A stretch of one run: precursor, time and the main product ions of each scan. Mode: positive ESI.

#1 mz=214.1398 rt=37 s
mz <- c(171.092, 128.049, 157.077, 130.056, 145.077, 129.055, 172.095, 124.888, 133.930, 93.894, 160.991, 146.059, 181.080, 197.019, 120.950, 144.086, 168.923, 123.120, 143.071, 82.880, 169.077, 109.061, 122.965, 101.035, 148.921, 197.103, 154.072, 167.076)
height <- c(100, 83, 34, 23, 21, 19, 16, 14, 13, 12, 12, 11, 11, 11, 10, 10, 10, 10, 10, 10, 10, 9, 9, 9, 8, 8, 8, 8)

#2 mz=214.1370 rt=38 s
mz <- c(171.092, 128.050, 146.062, 129.054, 214.139, 157.076, 101.038, 197.108, 172.093, 169.076, 145.079, 130.067, 144.083, 112.986, 60.949, 69.075, 117.068, 142.062, 77.983, 115.056, 156.062, 173.094, 117.054, 147.067, 127.039, 182.089, 129.122, 156.993)
height <- c(100, 85, 24, 22, 16, 16, 15, 14, 14, 11, 10, 10, 9, 9, 7, 7, 7, 7, 7, 7, 7, 6, 6, 6, 6, 6, 6, 6)

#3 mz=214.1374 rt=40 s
mz <- c(128.050, 171.092, 144.082, 146.058, 145.074, 172.097, 157.077, 81.089, 174.980, 197.108, 115.052, 130.070, 156.973, 168.853, 74.025, 129.052, 67.101, 72.024, 119.000, 166.985, 168.075, 184.091, 115.901, 168.922, 170.968, 198.112, 121.945, 120.043)
height <- c(100, 90, 27, 26, 24, 23, 17, 10, 9, 9, 9, 9, 8, 8, 8, 8, 8, 8, 8, 8, 8, 8, 8, 8, 8, 8, 8, 7)

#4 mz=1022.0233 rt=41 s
mz <- c(943.975, 303.047, 899.829, 944.992, 480.839, 511.973, 862.025, 779.583, 441.454, 751.614, 942.430, 407.292, 871.459, 946.026, 717.562, 369.266, 459.785, 525.444, 665.070, 762.622, 945.958, 733.834, 908.990)
height <- c(100, 45, 42, 40, 34, 29, 29, 24, 22, 22, 22, 21, 21, 21, 19, 18, 16, 15, 15, 14, 11, 9, 4)

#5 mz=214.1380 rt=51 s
mz <- c(128.050, 171.093, 145.078, 129.052, 146.059, 144.081, 197.109, 172.096, 143.076, 101.040, 169.076, 157.074)
height <- c(100, 85, 15, 13, 12, 9, 8, 5, 4, 4, 4, 4)

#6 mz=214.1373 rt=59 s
mz <- c(171.091, 128.048, 172.097, 142.987, 129.056, 130.040, 116.053, 146.085, 99.110, 75.008, 185.113, 166.954, 169.080, 145.108, 116.110, 146.066, 171.160)
height <- c(100, 62, 56, 36, 34, 30, 29, 29, 23, 21, 21, 20, 20, 19, 17, 17, 5)

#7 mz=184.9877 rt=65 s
mz <- c(126.969, 125.971, 100.953, 101.947, 128.107, 100.939, 113.966, 116.973, 176.894, 97.978, 134.947, 141.068, 100.973, 156.976)
height <- c(100, 44, 41, 40, 37, 35, 35, 35, 31, 30, 28, 27, 25, 21)

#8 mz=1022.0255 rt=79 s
mz <- c(107.967, 943.985, 945.031, 349.940, 605.908, 528.510, 358.843, 216.916, 945.009, 1001.941, 714.676, 704.106, 773.942, 532.742, 567.909, 263.959)
height <- c(100, 69, 53, 51, 46, 43, 35, 34, 34, 31, 27, 25, 25, 23, 9, 5)

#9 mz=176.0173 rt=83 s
mz <- c(156.966, 138.955, 152.948, 102.076)
height <- c(100, 46, 46, 5)

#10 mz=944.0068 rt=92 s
mz <- c(480.489, 107.971, 629.846, 724.569, 420.851, 625.881, 923.995, 690.771, 459.717, 922.030, 667.602, 691.792, 402.966, 811.364, 565.956, 468.860, 764.679)
height <- c(100, 79, 79, 72, 67, 65, 63, 60, 56, 51, 47, 44, 42, 42, 39, 37, 32)

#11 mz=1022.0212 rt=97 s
mz <- c(943.985, 635.764, 818.688, 637.758, 107.968, 513.816, 945.016, 744.750, 535.838, 672.740, 708.602, 995.513, 811.880, 606.393, 301.210, 711.684)
height <- c(100, 51, 48, 46, 45, 44, 44, 39, 34, 33, 28, 25, 22, 18, 17, 11)

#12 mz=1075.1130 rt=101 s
mz <- c(154.096, 428.809, 157.049, 157.087, 903.080, 156.092, 697.920, 788.735, 828.965, 588.095, 152.070, 922.031, 808.697, 156.032, 679.223, 157.166, 1033.950)
height <- c(100, 42, 39, 38, 38, 38, 35, 33, 30, 26, 25, 22, 19, 18, 18, 15, 15)

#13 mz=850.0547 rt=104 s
mz <- c(808.002, 809.010, 175.984, 454.771, 570.999, 288.866, 563.982, 458.203, 408.988, 133.982, 632.796, 156.196, 256.954, 613.978, 808.192, 212.822, 488.893, 808.046, 458.041, 790.999, 566.950, 533.131, 600.735, 675.964, 809.528, 173.988, 504.359, 256.976)
height <- c(100, 34, 26, 25, 25, 25, 25, 22, 22, 21, 21, 21, 20, 20, 19, 19, 19, 18, 17, 16, 15, 15, 13, 13, 12, 12, 11, 10)

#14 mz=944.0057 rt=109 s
mz <- c(943.995, 294.146, 176.185, 539.409, 659.732, 680.967, 921.970, 451.467, 413.262, 363.237, 547.859, 609.076, 497.979, 643.959, 717.120, 505.969, 682.661, 878.506, 680.775, 915.725)
height <- c(100, 20, 19, 18, 17, 17, 16, 16, 15, 14, 12, 11, 11, 11, 11, 10, 9, 6, 6, 4)

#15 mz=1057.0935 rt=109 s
mz <- c(943.998, 843.815, 782.887, 137.075, 1053.044, 995.971, 365.094, 115.090, 136.076, 748.540, 945.000, 881.174, 814.792, 727.851, 888.509, 906.558, 995.876, 1036.601, 498.725, 843.855, 944.948, 1022.971)
height <- c(100, 32, 32, 28, 27, 26, 25, 24, 23, 23, 23, 22, 20, 19, 17, 14, 13, 13, 10, 9, 7, 6)

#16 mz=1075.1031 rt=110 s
mz <- c(154.095, 655.980, 157.076, 835.942, 156.988, 458.152, 944.025, 851.034, 686.650, 902.727, 573.945)
height <- c(100, 41, 35, 31, 30, 27, 23, 22, 20, 17, 4)

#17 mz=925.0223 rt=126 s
mz <- c(922.008, 923.006, 677.980, 789.981, 791.004, 678.957, 545.945, 565.956, 789.875, 453.946, 433.944, 173.988, 567.960, 253.831, 315.037, 658.955, 781.134, 321.938, 821.800, 114.095, 214.822, 320.915, 875.415, 431.955, 281.930, 299.934, 922.119, 250.925)
height <- c(100, 44, 12, 9, 8, 8, 7, 7, 6, 5, 5, 4, 4, 4, 4, 4, 4, 4, 4, 4, 4, 4, 4, 4, 4, 4, 4, 4)

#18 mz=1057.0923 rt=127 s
mz <- c(943.997, 136.076, 944.977, 137.075, 66.071, 529.352, 138.014, 947.477, 954.031, 701.832, 413.254, 995.984, 946.026, 390.341, 873.135, 880.005, 854.708, 580.638, 656.755, 929.164, 945.708, 1009.951)
height <- c(100, 59, 58, 40, 35, 33, 28, 26, 22, 20, 19, 19, 16, 13, 13, 12, 11, 10, 8, 8, 7, 3)

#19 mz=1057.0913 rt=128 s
mz <- c(136.073, 944.004, 362.020, 945.005, 750.633, 503.877, 667.196, 114.104, 754.728, 915.955, 375.777, 995.934, 944.952, 625.926, 943.622, 635.764, 921.994, 945.965, 110.104, 744.663, 786.612, 573.385, 978.425, 945.738, 942.943)
height <- c(100, 67, 25, 22, 21, 19, 19, 17, 17, 16, 13, 11, 11, 11, 11, 9, 9, 8, 8, 8, 8, 8, 8, 7, 4)

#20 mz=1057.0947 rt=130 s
mz <- c(943.992, 944.992, 114.102, 604.991, 709.710, 935.854, 52.908, 641.155, 135.876, 136.068, 677.958, 470.758, 688.200, 977.964, 1051.617, 946.001, 858.768, 927.841, 701.736, 944.349, 472.794, 837.519, 568.022, 954.234, 931.166, 944.838, 1022.952, 944.141)
height <- c(100, 54, 35, 33, 30, 30, 28, 28, 27, 26, 25, 19, 19, 17, 17, 17, 14, 13, 12, 12, 12, 10, 9, 9, 8, 8, 8, 7)

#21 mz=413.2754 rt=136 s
mz <- c(154.102, 175.140, 189.014, 343.248, 293.127, 367.204, 223.130)
height <- c(100, 78, 67, 65, 63, 61, 26)

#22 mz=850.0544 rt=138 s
mz <- c(808.001, 256.973, 299.940, 414.793, 609.981, 675.994, 806.609, 451.950, 809.017, 582.798, 675.954, 320.914, 695.015, 406.341, 583.971, 309.235, 486.169, 636.703, 809.993, 543.954, 635.633, 594.770, 661.727, 656.980, 763.699)
height <- c(100, 22, 22, 21, 21, 21, 21, 20, 19, 17, 17, 17, 17, 16, 16, 15, 15, 15, 15, 14, 14, 13, 12, 12, 5)

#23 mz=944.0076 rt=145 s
mz <- c(944.001, 148.826, 454.386, 641.830, 372.912, 579.765, 928.199, 332.163, 562.774, 781.568, 107.964, 182.085, 853.265, 516.337, 543.768, 572.780, 586.947, 262.980, 337.820, 458.826, 710.749, 598.148, 518.845, 795.664, 935.946, 901.974, 923.983, 655.486)
height <- c(100, 41, 37, 32, 31, 29, 29, 28, 26, 24, 23, 23, 23, 21, 21, 21, 21, 19, 19, 19, 19, 17, 17, 17, 14, 10, 9, 6)

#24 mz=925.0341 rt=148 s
mz <- c(922.010, 923.009, 677.980, 789.975, 321.928, 565.975, 678.984, 790.992, 453.947, 433.954, 738.176, 566.971, 545.963, 922.278, 319.942, 229.927, 339.960, 267.021, 341.930, 808.023, 277.924, 175.995, 921.855, 225.930, 449.225, 487.359, 723.102, 921.553)
height <- c(100, 35, 12, 8, 7, 7, 6, 6, 5, 5, 4, 4, 4, 4, 4, 4, 4, 4, 4, 3, 3, 3, 3, 3, 3, 3, 3, 3)

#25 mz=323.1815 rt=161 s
mz <- c(323.179, 192.064, 47.038, 208.073, 195.076, 215.032, 130.890, 245.145, 234.101, 204.065, 236.106, 268.894, 272.903, 111.979, 116.075, 141.975, 196.076, 247.100, 251.120, 290.828, 162.934, 222.117, 103.052, 177.052, 288.164)
height <- c(100, 61, 54, 49, 48, 48, 47, 47, 46, 42, 41, 41, 39, 38, 38, 38, 38, 36, 36, 35, 34, 34, 33, 24, 5)

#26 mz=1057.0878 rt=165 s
mz <- c(943.989, 676.989, 136.070, 774.645, 141.058, 799.677, 945.007, 832.739, 986.846, 944.954, 698.382, 353.138, 834.544, 398.821, 935.099, 945.052, 906.690, 728.077, 751.652, 878.565, 945.162, 1005.957)
height <- c(100, 50, 46, 36, 35, 35, 33, 32, 32, 31, 30, 29, 24, 23, 22, 21, 21, 20, 18, 13, 6, 4)

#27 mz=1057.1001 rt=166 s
mz <- c(136.076, 945.038, 943.973, 944.964, 129.050, 737.851, 934.613, 791.011, 692.802, 453.868, 1010.640, 831.000, 940.890, 643.621, 923.977, 584.856, 608.939, 764.629, 849.606, 939.328, 626.773, 977.976, 628.757, 613.677, 1053.554, 412.235, 617.321, 948.151)
height <- c(100, 72, 66, 57, 52, 45, 44, 40, 38, 36, 36, 34, 34, 33, 33, 31, 31, 31, 28, 26, 24, 24, 19, 17, 17, 15, 9, 9)

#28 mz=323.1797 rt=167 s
mz <- c(323.180, 238.126, 236.105, 236.113, 210.089, 158.057, 235.183, 195.067, 244.996, 115.050, 134.949, 130.067, 184.070, 196.073, 237.107, 117.072, 239.128, 167.078, 131.083, 166.893, 218.096, 249.103, 284.838, 215.070, 180.822, 129.073, 178.076, 233.088)
height <- c(100, 40, 33, 32, 31, 30, 29, 29, 27, 26, 26, 25, 25, 25, 25, 25, 24, 24, 23, 23, 23, 22, 21, 20, 20, 19, 19, 19)

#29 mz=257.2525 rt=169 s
mz <- c(145.051, 143.091, 223.067, 192.113, 171.108, 105.072, 202.102, 166.122, 98.057, 156.954, 234.948, 138.962, 101.945, 108.963, 201.763)
height <- c(100, 59, 58, 53, 49, 44, 42, 40, 39, 38, 38, 37, 35, 32, 15)

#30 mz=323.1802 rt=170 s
mz <- c(236.109, 196.078, 146.059, 220.072, 210.089, 195.067, 132.047, 178.060, 237.109, 198.083, 262.116, 276.125, 218.098, 116.066, 172.088, 162.066, 246.093, 210.125, 134.094, 69.974, 248.107, 173.994, 206.100, 75.012, 191.127, 167.074, 160.075, 166.071)
height <- c(100, 49, 41, 37, 37, 28, 28, 26, 25, 25, 23, 23, 21, 20, 20, 20, 19, 19, 18, 17, 17, 16, 16, 16, 15, 15, 15, 15)

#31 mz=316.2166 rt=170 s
mz <- c(116.108, 123.119, 198.191, 260.071, 94.091, 203.085, 290.906, 117.106, 194.918, 128.107, 101.021, 99.003, 159.070, 300.095, 240.777, 176.933, 260.045, 115.035, 202.108, 190.127, 122.150, 129.127, 261.016, 236.078)
height <- c(100, 28, 23, 23, 22, 22, 22, 22, 22, 21, 20, 20, 20, 19, 19, 18, 17, 15, 13, 13, 12, 10, 5, 3)

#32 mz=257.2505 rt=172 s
mz <- c(145.052, 234.954, 140.145, 115.963, 126.054, 124.117, 142.930, 220.876, 198.920, 123.119, 236.929, 98.064, 228.120, 102.093, 119.087, 146.049, 188.003, 212.918, 202.105, 105.062, 128.147, 98.961, 135.129)
height <- c(100, 61, 58, 56, 56, 54, 54, 54, 52, 50, 49, 48, 46, 44, 44, 42, 40, 40, 37, 33, 22, 19, 6)

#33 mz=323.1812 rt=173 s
mz <- c(236.107, 195.067, 196.074, 146.060, 117.070, 237.108, 210.093, 132.043, 208.073, 158.059, 218.099, 217.092, 131.083, 129.072, 203.072, 134.094, 105.069, 183.065, 148.076, 190.064, 184.073, 115.054, 219.096, 204.082, 209.079, 177.050, 178.057, 167.075)
height <- c(100, 54, 34, 33, 24, 24, 21, 19, 19, 17, 16, 15, 15, 13, 13, 11, 11, 10, 10, 10, 10, 9, 9, 9, 9, 8, 8, 8)

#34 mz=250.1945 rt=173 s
mz <- c(116.107, 115.056, 138.969, 145.048, 194.923, 110.096, 238.909, 102.088, 108.086, 120.054, 180.927, 117.106, 160.043, 123.114, 226.954, 130.065, 171.094, 139.042, 162.079, 113.964)
height <- c(100, 54, 46, 44, 42, 41, 41, 39, 37, 37, 36, 34, 34, 33, 31, 30, 28, 25, 22, 12)

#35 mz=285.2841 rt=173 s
mz <- c(202.110, 146.057, 125.099, 188.776, 228.101, 188.924, 107.087, 234.947, 229.124, 240.237, 123.117, 145.053, 150.990, 226.169, 241.902)
height <- c(100, 57, 54, 51, 50, 45, 42, 42, 37, 35, 34, 32, 29, 27, 11)

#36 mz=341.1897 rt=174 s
mz <- c(341.192, 182.101, 213.930, 290.126, 339.193, 152.139, 168.083, 249.081, 285.927, 184.107, 221.122, 209.168)
height <- c(100, 41, 38, 35, 35, 33, 33, 32, 32, 27, 27, 20)

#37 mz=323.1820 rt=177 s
mz <- c(236.107, 195.067, 210.090, 196.076, 115.055, 238.119, 237.111, 117.070, 146.061, 218.095, 208.077, 158.060, 203.075, 132.045, 159.080, 131.085, 130.066, 217.086, 204.082, 167.072, 162.128, 274.125, 234.092, 220.076, 118.067, 134.097, 160.085, 148.112)
height <- c(100, 67, 34, 25, 22, 20, 20, 20, 20, 19, 18, 17, 14, 13, 12, 12, 11, 10, 10, 10, 10, 9, 9, 9, 8, 8, 8, 8)

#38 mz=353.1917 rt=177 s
mz <- c(323.176, 117.074, 324.184, 236.107, 195.073, 239.134, 208.074, 237.114, 262.138, 295.154, 322.949, 217.083, 190.044, 248.008, 203.107, 210.088, 218.089, 264.130, 279.139, 190.123, 323.232, 222.093, 282.137, 325.174, 236.136, 243.176, 179.095, 173.118)
height <- c(100, 26, 22, 20, 20, 14, 14, 14, 13, 13, 13, 13, 12, 12, 12, 12, 12, 12, 12, 12, 12, 11, 11, 11, 11, 11, 11, 10)

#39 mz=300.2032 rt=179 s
mz <- c(145.052, 123.119, 156.101, 115.040, 99.045, 143.095, 159.065, 203.107, 216.116, 245.144, 202.107, 126.054, 214.110, 187.074, 125.077, 227.143, 116.104, 214.944, 195.995, 95.963, 99.060, 166.158, 140.145, 228.143, 260.806, 101.019, 152.144, 246.915)
height <- c(100, 63, 61, 45, 43, 43, 39, 39, 37, 37, 25, 24, 22, 22, 21, 21, 21, 20, 19, 19, 18, 18, 18, 18, 18, 17, 17, 17)

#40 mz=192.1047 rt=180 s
mz <- c(134.061, 192.102, 107.073, 106.064, 95.092, 149.083, 79.989, 122.060, 134.084, 181.077, 136.064, 131.947, 47.917, 132.076, 95.904, 122.092, 121.094, 134.935, 150.091, 164.069, 163.911, 117.052, 108.083, 120.082, 155.970, 127.048)
height <- c(100, 90, 67, 44, 34, 32, 32, 29, 28, 28, 27, 26, 26, 26, 25, 25, 24, 23, 23, 23, 18, 17, 15, 12, 11, 7)

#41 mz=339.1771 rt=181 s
mz <- c(210.091, 132.043, 108.082, 236.111, 117.072, 239.128, 217.090, 118.066, 208.075, 148.112, 128.048, 144.083, 209.080, 146.092, 218.093, 134.096, 222.093, 115.055, 208.112, 232.112, 158.060, 206.926, 246.081, 147.119, 162.099, 195.066, 133.048, 166.077)
height <- c(100, 84, 64, 61, 52, 52, 45, 43, 43, 42, 41, 41, 40, 38, 36, 34, 34, 33, 33, 32, 31, 30, 30, 30, 30, 28, 28, 27)

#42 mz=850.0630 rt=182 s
mz <- c(808.005, 202.108, 807.729, 107.972, 284.176, 236.966, 389.009, 570.344, 298.910, 485.274, 511.302, 751.500, 770.490, 800.657, 601.921, 675.973, 808.085, 660.842, 693.966, 710.824, 286.180, 694.008, 775.725, 327.223, 295.192, 769.518, 321.106, 513.031)
height <- c(100, 47, 38, 37, 31, 30, 30, 30, 28, 26, 26, 26, 26, 26, 26, 26, 26, 24, 24, 24, 23, 23, 23, 22, 22, 22, 21, 21)

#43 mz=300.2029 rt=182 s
mz <- c(123.117, 102.089, 202.109, 293.836, 126.052, 128.105, 194.946, 101.025, 152.146, 123.133, 145.053, 115.040, 228.122, 143.091, 176.085, 216.122, 217.130, 218.890, 206.100, 123.047, 284.147, 102.951, 187.134, 254.138, 184.094, 99.043, 99.060, 102.046)
height <- c(100, 48, 46, 32, 31, 29, 28, 28, 28, 26, 26, 26, 24, 23, 23, 23, 23, 23, 21, 19, 19, 15, 14, 8, 8, 6, 5, 5)

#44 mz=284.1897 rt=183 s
mz <- c(202.107, 145.048, 52.897, 184.148, 143.095, 126.056, 241.176, 123.011, 186.943, 209.140, 158.962, 191.896, 231.995, 132.980, 164.145, 228.117, 99.046, 222.152, 168.985, 166.937, 95.094, 169.023, 146.054, 123.117, 245.145, 227.879, 229.990, 101.023)
height <- c(100, 71, 43, 40, 36, 32, 32, 31, 31, 31, 31, 31, 30, 29, 29, 29, 27, 26, 25, 24, 23, 23, 23, 22, 22, 21, 21, 20)

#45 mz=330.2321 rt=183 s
mz <- c(116.108, 288.930, 158.090, 216.880, 188.093, 275.900, 121.100, 198.006, 145.893, 145.048, 242.076, 174.919)
height <- c(100, 54, 48, 46, 39, 37, 35, 34, 30, 28, 27, 22)

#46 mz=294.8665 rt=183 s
mz <- c(202.107, 145.048, 203.119, 143.091, 132.086, 110.847, 157.081, 195.080, 159.054, 280.988, 166.156, 178.079, 159.068, 167.083, 102.094, 216.127, 189.965, 190.171, 256.897, 169.096, 279.043, 231.892, 284.190, 99.041, 147.963, 152.065, 159.062, 172.101)
height <- c(100, 65, 56, 37, 36, 35, 35, 28, 27, 27, 26, 26, 24, 24, 23, 23, 23, 23, 23, 22, 22, 21, 21, 20, 20, 20, 20, 19)

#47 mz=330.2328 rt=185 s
mz <- c(116.107, 123.116, 142.123, 155.905, 121.097, 107.089, 145.053, 53.980, 164.104, 115.043, 222.919, 117.086, 95.082, 191.945, 86.081, 117.878, 214.982, 226.097, 286.927, 330.229, 105.068, 102.914, 116.145, 175.913, 290.163, 110.100, 168.080, 124.117)
height <- c(100, 44, 32, 19, 17, 16, 16, 16, 16, 15, 14, 13, 13, 13, 13, 13, 12, 12, 12, 12, 11, 11, 11, 11, 10, 10, 10, 10)

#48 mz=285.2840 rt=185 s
mz <- c(145.055, 99.042, 224.121, 150.982, 184.145, 119.085, 240.123, 158.955, 196.977, 232.924)
height <- c(100, 51, 45, 43, 41, 37, 37, 33, 31, 30)

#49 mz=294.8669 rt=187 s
mz <- c(123.117, 99.044, 145.053, 202.109, 196.092, 102.092, 110.092, 177.148, 229.019, 195.791, 124.117, 239.103, 103.090, 140.916, 228.143, 167.094, 178.092, 279.156, 150.921, 94.058, 94.938, 195.080, 169.101, 146.090, 198.129, 159.064, 147.071, 141.113)
height <- c(100, 70, 57, 52, 45, 43, 42, 42, 41, 37, 36, 36, 35, 35, 35, 34, 34, 34, 33, 33, 33, 33, 31, 30, 28, 28, 27, 26)

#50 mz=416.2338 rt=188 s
mz <- c(145.048, 115.039, 216.121, 202.109, 217.129, 102.094, 95.090, 146.056, 99.042, 51.020, 123.126, 123.029, 159.062, 101.025, 120.019, 184.126, 229.130, 119.960, 301.134, 195.040, 84.071, 146.104, 103.092, 203.108, 332.893, 200.958, 151.852, 202.954)
height <- c(100, 90, 89, 73, 56, 41, 39, 39, 36, 36, 36, 33, 33, 32, 32, 31, 31, 31, 29, 29, 28, 28, 27, 27, 27, 26, 25, 24)

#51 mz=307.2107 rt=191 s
mz <- c(145.049, 116.106, 202.109, 123.113, 102.092, 216.125, 99.045, 231.983, 197.044, 152.147, 142.125, 95.086, 92.067, 203.122, 125.128, 203.073, 203.102, 204.113, 206.992, 124.117, 143.127, 185.870, 240.882, 118.994, 128.111, 126.058, 160.067, 100.051)
height <- c(100, 83, 74, 52, 35, 34, 33, 33, 33, 31, 31, 29, 29, 29, 28, 27, 27, 27, 26, 24, 24, 24, 24, 24, 24, 23, 23, 23)

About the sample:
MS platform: maXis
Run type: standard
Dose: 10 µM
Extract: methanol
Project: NIH Pharmacologically Active Library
